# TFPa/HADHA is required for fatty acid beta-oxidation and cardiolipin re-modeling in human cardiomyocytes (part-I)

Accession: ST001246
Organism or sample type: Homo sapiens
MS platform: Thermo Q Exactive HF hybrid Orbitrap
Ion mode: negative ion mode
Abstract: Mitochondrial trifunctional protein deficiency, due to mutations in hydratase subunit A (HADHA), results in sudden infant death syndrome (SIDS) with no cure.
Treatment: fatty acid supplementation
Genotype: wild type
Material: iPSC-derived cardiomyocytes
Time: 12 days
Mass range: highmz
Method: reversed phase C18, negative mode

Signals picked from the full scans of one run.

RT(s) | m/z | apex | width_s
734 | 1521.171 | 1.1e5 | 17
734 | 1332.094 | 1.0e5 | 17
734 | 1230.983 | 8.8e4 | 16
734 | 1388.047 | 8.6e4 | 15
734 | 1283.913 | 7.6e4 | 3
734 | 1601.739 | 7.3e4 | 9
734 | 1223.281 | 6.2e4 | 4
734 | 1260.058 | 6.2e4 | 15
734 | 1391.061 | 5.9e4 | 13
734 | 1586.719 | 5.7e4 | 7
734 | 1320.051 | 5.4e4 | 14
734 | 1477.119 | 5.2e4 | 14
734 | 1222.278 | 4.9e4 | 5
734 | 1435.134 | 4.8e4 | 13
734 | 1523.182 | 4.7e4 | 13
734 | 1317.080 | 4.7e4 | 7
734 | 1226.949 | 4.5e4 | 7
734 | 1215.965 | 4.3e4 | 17
734 | 1686.410 | 4.0e4 | 11
734 | 1319.033 | 4.0e4 | 13
734 | 1503.214 | 4.0e4 | 11
734 | 1392.082 | 3.8e4 | 13
734 | 1343.108 | 3.7e4 | 19
734 | 1538.186 | 3.7e4 | 14
734 | 1356.120 | 3.6e4 | 11
734 | 1381.004 | 3.6e4 | 14
734 | 1627.348 | 3.6e4 | 11
734 | 1362.015 | 3.5e4 | 6
734 | 1702.336 | 3.4e4 | 8
734 | 1452.145 | 3.3e4 | 15
734 | 1417.149 | 3.1e4 | 15
734 | 1280.000 | 3.0e4 | 16
734 | 1461.163 | 3.0e4 | 19
734 | 1210.279 | 2.9e4 | 7
734 | 1564.204 | 2.9e4 | 14
734 | 1310.944 | 2.7e4 | 1
734 | 1643.359 | 2.7e4 | 5
734 | 1721.365 | 2.6e4 | 9
734 | 1467.067 | 2.5e4 | 13
734 | 1299.009 | 2.5e4 | 5
734 | 1298.097 | 2.4e4 | 10
734 | 1546.199 | 2.4e4 | 4
734 | 1581.135 | 2.2e4 | 3
734 | 1540.194 | 2.2e4 | 2
734 | 1339.368 | 2.2e4 | 3
734 | 1375.978 | 2.1e4 | 3
734 | 1425.127 | 2.1e4 | 3
734 | 1589.730 | 2.0e4 | 7
734 | 1448.120 | 2.0e4 | 7
734 | 1573.320 | 1.9e4 | 8
734 | 1869.572 | 1.8e4 | 4
734 | 1816.416 | 1.7e4 | 7
734 | 1351.992 | 1.7e4 | 6
734 | 1726.356 | 1.7e4 | 10
734 | 1835.442 | 1.7e4 | 13
734 | 1400.132 | 8.0e4 | 13
734 | 1368.068 | 4.2e4 | 13
734 | 1252.970 | 3.1e4 | 7
734 | 1322.052 | 2.9e4 | 10
734 | 1294.337 | 2.3e4 | 4
734 | 1228.021 | 1.8e4 | 11
734 | 1277.923 | 1.7e4 | 5
734 | 1212.220 | 1.7e4 | 9
735 | 1260.252 | 1.7e4 | 5
735 | 1438.275 | 5.0e4 | 2
735 | 1415.241 | 2.5e4 | 1
735 | 1424.261 | 2.4e4 | 2
735 | 1298.007 | 2.1e4 | 6
735 | 1414.239 | 1.7e4 | 1
735 | 1238.314 | 4.2e4 | 7
735 | 1425.265 | 3.7e4 | 2
735 | 1571.317 | 3.3e4 | 22
736 | 1239.317 | 3.5e4 | 6
736 | 1637.511 | 2.4e4 | 2
736 | 1264.324 | 5.0e4 | 4
736 | 1685.410 | 4.9e4 | 24
736 | 1342.107 | 3.4e4 | 13
736 | 1242.231 | 3.0e4 | 5
736 | 1257.246 | 2.6e4 | 6
736 | 1336.383 | 2.6e4 | 6
736 | 1381.416 | 2.4e4 | 6
736 | 1664.541 | 2.3e4 | 2
736 | 1236.294 | 2.3e4 | 10
736 | 1358.133 | 2.2e4 | 9
736 | 1229.022 | 2.1e4 | 7
736 | 1330.330 | 2.1e4 | 6
736 | 1250.307 | 1.9e4 | 8
736 | 1557.310 | 1.9e4 | 10
736 | 1218.968 | 1.8e4 | 10
736 | 1216.210 | 1.8e4 | 7
736 | 1228.220 | 1.7e4 | 5
737 | 1547.210 | 2.1e4 | 1
737 | 1337.388 | 2.1e4 | 5
737 | 1462.312 | 4.2e4 | 2
737 | 1253.328 | 2.3e4 | 5
738 | 1506.179 | 1.7e4 | 1
738 | 1367.070 | 8.3e4 | 7
738 | 1642.784 | 4.9e4 | 8
738 | 1306.371 | 4.1e4 | 3
738 | 1453.146 | 3.2e4 | 14
738 | 1504.215 | 3.0e4 | 10
738 | 1284.277 | 2.6e4 | 2
738 | 1208.261 | 2.5e4 | 5
738 | 1339.057 | 2.4e4 | 2
738 | 1378.430 | 2.2e4 | 4
738 | 1558.134 | 2.2e4 | 7
738 | 1531.230 | 2.2e4 | 14
738 | 1299.299 | 2.0e4 | 4
738 | 1418.148 | 1.9e4 | 3
738 | 1404.138 | 1.9e4 | 13
738 | 1502.138 | 1.8e4 | 6
738 | 1423.051 | 1.8e4 | 3
738 | 1370.333 | 1.7e4 | 4
739 | 1668.394 | 1.0e5 | 12
739 | 1512.348 | 9.8e4 | 1
739 | 1555.307 | 9.4e4 | 13
739 | 1666.391 | 8.5e4 | 23
739 | 1229.980 | 8.1e4 | 16
739 | 1434.124 | 8.1e4 | 13
739 | 1316.077 | 6.4e4 | 7
739 | 1628.767 | 5.9e4 | 5
739 | 1375.146 | 5.7e4 | 12
739 | 1446.182 | 5.3e4 | 20
739 | 1624.343 | 5.2e4 | 24
739 | 1280.360 | 4.3e4 | 4
739 | 1266.342 | 4.2e4 | 5
739 | 1321.055 | 4.2e4 | 14
739 | 1216.967 | 3.8e4 | 17
739 | 1284.081 | 3.6e4 | 10
739 | 1613.273 | 3.6e4 | 25
739 | 1318.080 | 3.5e4 | 4
739 | 1252.327 | 3.1e4 | 4
739 | 1481.151 | 2.8e4 | 8
739 | 1614.751 | 2.8e4 | 7
739 | 1590.286 | 2.7e4 | 2
739 | 1572.320 | 2.7e4 | 11
739 | 1547.228 | 2.6e4 | 4
739 | 1524.190 | 2.6e4 | 3
739 | 1704.336 | 2.5e4 | 8
739 | 1369.066 | 2.4e4 | 7
739 | 1294.373 | 2.3e4 | 6
739 | 1644.359 | 2.3e4 | 5
739 | 1437.124 | 2.0e4 | 5
739 | 1240.245 | 2.0e4 | 3
739 | 1258.256 | 2.0e4 | 5
739 | 1506.158 | 1.9e4 | 4
739 | 1254.261 | 1.9e4 | 3
739 | 1422.468 | 1.9e4 | 3
739 | 1270.266 | 1.8e4 | 7
739 | 1344.349 | 1.7e4 | 4
739 | 1320.389 | 1.7e4 | 9
739 | 1546.245 | 3.5e4 | 24
739 | 1460.153 | 2.3e4 | 4
739 | 1278.341 | 2.1e4 | 4
739 | 1338.053 | 2.1e4 | 2
739 | 1298.294 | 1.8e4 | 5
739 | 1616.758 | 1.9e4 | 7
740 | 1353.128 | 2.4e4 | 6
740 | 1295.378 | 2.2e4 | 6
740 | 1348.419 | 2.9e4 | 5
741 | 1322.406 | 3.3e4 | 5
741 | 1237.295 | 2.0e4 | 6
741 | 1576.418 | 1.0e5 | 2
741 | 1562.402 | 4.9e4 | 2
741 | 1350.434 | 3.5e4 | 8
741 | 1337.422 | 2.2e4 | 7
741 | 1355.363 | 1.9e4 | 5
741 | 1282.289 | 1.9e4 | 3
741 | 1546.197 | 1.8e4 | 1
741 | 1658.809 | 1.8e4 | 8
742 | 1251.310 | 2.2e4 | 6
742 | 1297.315 | 1.7e4 | 3
742 | 1656.800 | 2.0e4 | 9
742 | 1351.440 | 2.2e4 | 8
742 | 1228.251 | 5.7e4 | 3
742 | 1671.819 | 5.4e4 | 8
742 | 1242.266 | 4.4e4 | 5
742 | 1390.467 | 3.4e4 | 3
742 | 1364.454 | 3.1e4 | 6
742 | 1214.235 | 3.0e4 | 4
742 | 1206.208 | 2.9e4 | 3
742 | 1326.326 | 2.0e4 | 6
742 | 1292.355 | 1.8e4 | 4
742 | 1340.344 | 1.7e4 | 4
742 | 1311.330 | 1.7e4 | 5
742 | 1338.354 | 1.7e4 | 4
742 | 1260.083 | 1.7e4 | 2
743 | 1220.224 | 2.7e4 | 5
743 | 1644.482 | 2.3e4 | 2
744 | 1270.297 | 6.7e4 | 4
744 | 1243.268 | 4.6e4 | 5
744 | 1684.831 | 4.5e4 | 6
744 | 1256.282 | 4.2e4 | 4
744 | 1670.815 | 4.1e4 | 9
744 | 1672.823 | 3.6e4 | 8
744 | 1850.559 | 3.5e4 | 18
744 | 1406.502 | 3.4e4 | 4
744 | 1867.570 | 3.2e4 | 19
744 | 1392.481 | 3.0e4 | 7
744 | 1378.468 | 2.6e4 | 5
744 | 1547.235 | 2.4e4 | 1
744 | 1590.285 | 2.3e4 | 11
744 | 1254.309 | 2.1e4 | 4
744 | 1383.394 | 2.0e4 | 5
744 | 1221.227 | 2.0e4 | 4
744 | 1339.365 | 1.9e4 | 3
744 | 1376.145 | 1.7e4 | 3
744 | 1626.346 | 6.1e4 | 24
744 | 1284.313 | 5.4e4 | 4
744 | 1488.228 | 4.2e4 | 26
744 | 1230.256 | 3.9e4 | 6
744 | 1202.228 | 3.5e4 | 4
744 | 1502.210 | 3.0e4 | 10
744 | 1432.516 | 2.7e4 | 3
744 | 1234.240 | 2.2e4 | 3
744 | 1293.357 | 2.1e4 | 4
744 | 1369.379 | 1.8e4 | 4
744 | 1728.356 | 1.8e4 | 18
744 | 1356.372 | 1.7e4 | 4
745 | 1216.244 | 4.7e4 | 3
745 | 1699.850 | 3.0e4 | 8
745 | 1393.486 | 2.3e4 | 8
745 | 1547.212 | 2.2e4 | 4
745 | 1235.243 | 1.8e4 | 4
745 | 1272.303 | 4.4e4 | 7
745 | 1248.255 | 3.9e4 | 3
745 | 1434.529 | 2.7e4 | 8
745 | 1505.194 | 2.1e4 | 9
745 | 1247.271 | 1.8e4 | 5
745 | 1298.328 | 4.7e4 | 4
745 | 1334.402 | 2.0e4 | 3
746 | 1285.315 | 6.0e4 | 4
746 | 1326.359 | 5.3e4 | 6
746 | 1712.862 | 4.5e4 | 6
746 | 1262.271 | 3.9e4 | 3
746 | 1435.537 | 2.7e4 | 4
746 | 1448.547 | 2.7e4 | 7
746 | 1296.357 | 2.6e4 | 4
746 | 1231.261 | 2.5e4 | 5
746 | 1981.664 | 2.4e4 | 5
746 | 1336.413 | 2.3e4 | 3
746 | 1420.513 | 2.1e4 | 6
746 | 1219.246 | 2.0e4 | 4
746 | 1548.224 | 1.9e4 | 9
746 | 1722.377 | 1.8e4 | 7
746 | 1700.857 | 1.8e4 | 6
746 | 1424.445 | 1.8e4 | 5
746 | 1324.391 | 1.8e4 | 4
746 | 1628.349 | 1.7e4 | 12
746 | 1312.344 | 7.5e4 | 3
746 | 1244.273 | 6.9e4 | 4
746 | 1726.878 | 4.6e4 | 7
746 | 1849.559 | 4.1e4 | 17
746 | 1868.572 | 2.9e4 | 7
746 | 1698.846 | 2.8e4 | 5
746 | 1474.563 | 2.6e4 | 3
746 | 1727.355 | 2.3e4 | 11
746 | 1411.424 | 2.3e4 | 4
746 | 1276.287 | 2.2e4 | 4
746 | 1366.385 | 2.0e4 | 4
746 | 1310.375 | 1.9e4 | 3
746 | 1362.438 | 1.9e4 | 8
746 | 1380.400 | 1.7e4 | 4
746 | 1467.489 | 1.7e4 | 7
746 | 1616.291 | 1.7e4 | 8
747 | 1290.302 | 3.6e4 | 4
747 | 1439.459 | 1.7e4 | 3
747 | 1327.361 | 5.8e4 | 5
747 | 1258.289 | 5.3e4 | 4
747 | 1304.318 | 3.3e4 | 5
747 | 1246.275 | 3.0e4 | 5
747 | 1273.308 | 2.6e4 | 5
747 | 1338.402 | 2.3e4 | 4
747 | 1377.452 | 2.0e4 | 4
747 | 1516.612 | 2.0e4 | 3
747 | 1729.893 | 1.7e4 | 7
747 | 1363.439 | 1.7e4 | 9
747 | 1544.263 | 2.7e4 | 1
747 | 1352.420 | 1.9e4 | 4
748 | 1286.320 | 5.9e4 | 6
748 | 1340.373 | 4.1e4 | 4
748 | 1362.268 | 1.9e4 | 2
748 | 1226.327 | 1.9e4 | 5
748 | 1363.272 | 1.8e4 | 2
749 | 1318.331 | 2.0e4 | 4
749 | 1354.390 | 5.9e4 | 4
749 | 1300.336 | 5.2e4 | 5
749 | 1287.325 | 4.7e4 | 4
749 | 1314.350 | 4.6e4 | 6
749 | 1341.376 | 4.1e4 | 5
749 | 1302.339 | 3.7e4 | 4
749 | 1332.348 | 3.6e4 | 4
749 | 1346.365 | 3.5e4 | 4
749 | 1504.201 | 2.7e4 | 4
749 | 1491.597 | 2.3e4 | 5
749 | 1519.630 | 2.2e4 | 4
749 | 1558.659 | 2.0e4 | 4
749 | 1462.560 | 1.8e4 | 7
749 | 1466.488 | 1.8e4 | 6
749 | 1591.290 | 1.7e4 | 12
749 | 1369.408 | 5.5e4 | 4
749 | 1333.351 | 3.1e4 | 4
749 | 1254.355 | 2.5e4 | 3
749 | 1740.894 | 2.1e4 | 3
749 | 1358.384 | 2.0e4 | 2
749 | 1450.484 | 1.7e4 | 3
749 | 1771.940 | 1.7e4 | 7
750 | 1301.341 | 4.5e4 | 4
750 | 1303.334 | 2.3e4 | 5
750 | 1559.661 | 1.9e4 | 3
750 | 1419.504 | 1.8e4 | 3
750 | 1356.395 | 5.0e4 | 5
750 | 1754.909 | 3.8e4 | 6
750 | 1315.354 | 2.9e4 | 5
750 | 1347.367 | 2.7e4 | 3
750 | 1532.639 | 2.4e4 | 3
750 | 1490.593 | 2.2e4 | 6
750 | 1746.374 | 1.8e4 | 11
750 | 1240.334 | 1.7e4 | 4
750 | 1396.438 | 6.3e4 | 3
750 | 1328.365 | 6.0e4 | 4
750 | 1769.927 | 5.7e4 | 4
750 | 1382.420 | 5.0e4 | 3
750 | 1368.404 | 4.5e4 | 5
750 | 1756.919 | 3.4e4 | 5
750 | 1544.248 | 2.9e4 | 4
750 | 1331.366 | 2.6e4 | 4
750 | 1982.665 | 2.3e4 | 8
750 | 1783.945 | 2.3e4 | 8
750 | 1380.447 | 2.2e4 | 4
750 | 1518.623 | 2.1e4 | 7
750 | 1282.381 | 1.7e4 | 4
750 | 1510.540 | 1.7e4 | 5
750 | 1535.293 | 1.7e4 | 2
750 | 1560.671 | 2.2e4 | 4
750 | 1394.465 | 1.9e4 | 3
751 | 1397.440 | 7.2e4 | 4
751 | 1755.913 | 5.7e4 | 5
751 | 1342.381 | 5.6e4 | 4
751 | 1370.411 | 5.2e4 | 6
751 | 1394.295 | 5.0e4 | 1
751 | 1410.451 | 5.0e4 | 4
751 | 1329.371 | 4.9e4 | 3
751 | 1383.420 | 4.5e4 | 3
751 | 1768.925 | 4.4e4 | 4
751 | 1374.395 | 3.4e4 | 3
751 | 1796.957 | 2.9e4 | 8
751 | 1741.897 | 2.8e4 | 7
751 | 1388.411 | 2.7e4 | 4
751 | 1357.400 | 2.7e4 | 6
751 | 1798.968 | 2.7e4 | 7
751 | 1589.282 | 2.5e4 | 11
751 | 1848.556 | 2.4e4 | 20
751 | 1380.283 | 2.3e4 | 2
751 | 1360.378 | 2.2e4 | 3
751 | 1851.561 | 2.2e4 | 17
751 | 1454.481 | 2.1e4 | 8
751 | 1477.579 | 2.0e4 | 8
751 | 1423.495 | 1.8e4 | 4
751 | 1373.408 | 1.9e4 | 6
751 | 1422.495 | 1.8e4 | 4
751 | 1310.421 | 1.8e4 | 4
751 | 1389.413 | 2.4e4 | 4
751 | 1574.687 | 2.0e4 | 5
752 | 1439.488 | 5.3e4 | 5
752 | 1424.466 | 3.4e4 | 5
752 | 1402.425 | 1.8e4 | 5
752 | 1438.485 | 5.3e4 | 5
752 | 1797.961 | 3.9e4 | 8
752 | 1452.497 | 3.9e4 | 5
752 | 1371.416 | 3.5e4 | 6
752 | 1812.982 | 3.0e4 | 8
752 | 1417.444 | 2.6e4 | 3
752 | 1784.953 | 1.7e4 | 8
753 | 1384.426 | 4.6e4 | 6
753 | 1440.490 | 4.0e4 | 8
753 | 1466.515 | 3.7e4 | 6
753 | 1416.442 | 3.2e4 | 4
753 | 1810.973 | 2.9e4 | 8
753 | 1399.445 | 2.4e4 | 7
753 | 1431.461 | 2.4e4 | 4
753 | 1464.539 | 1.8e4 | 4
754 | 1453.501 | 4.6e4 | 6
754 | 1480.532 | 4.4e4 | 5
754 | 1412.458 | 4.3e4 | 7
754 | 1811.975 | 4.0e4 | 8
754 | 1467.515 | 3.4e4 | 5
754 | 1430.460 | 2.4e4 | 5
754 | 1352.467 | 2.1e4 | 5
754 | 1400.439 | 1.8e4 | 8
754 | 1414.458 | 2.5e4 | 8
755 | 1362.470 | 1.2e5 | 4
755 | 1482.537 | 3.1e4 | 6
755 | 1459.491 | 2.3e4 | 4
755 | 1441.494 | 2.1e4 | 6
755 | 1428.477 | 2.7e4 | 5
755 | 1426.472 | 3.7e4 | 6
755 | 1494.546 | 3.4e4 | 5
755 | 1508.564 | 2.9e4 | 4
755 | 1458.490 | 2.4e4 | 5
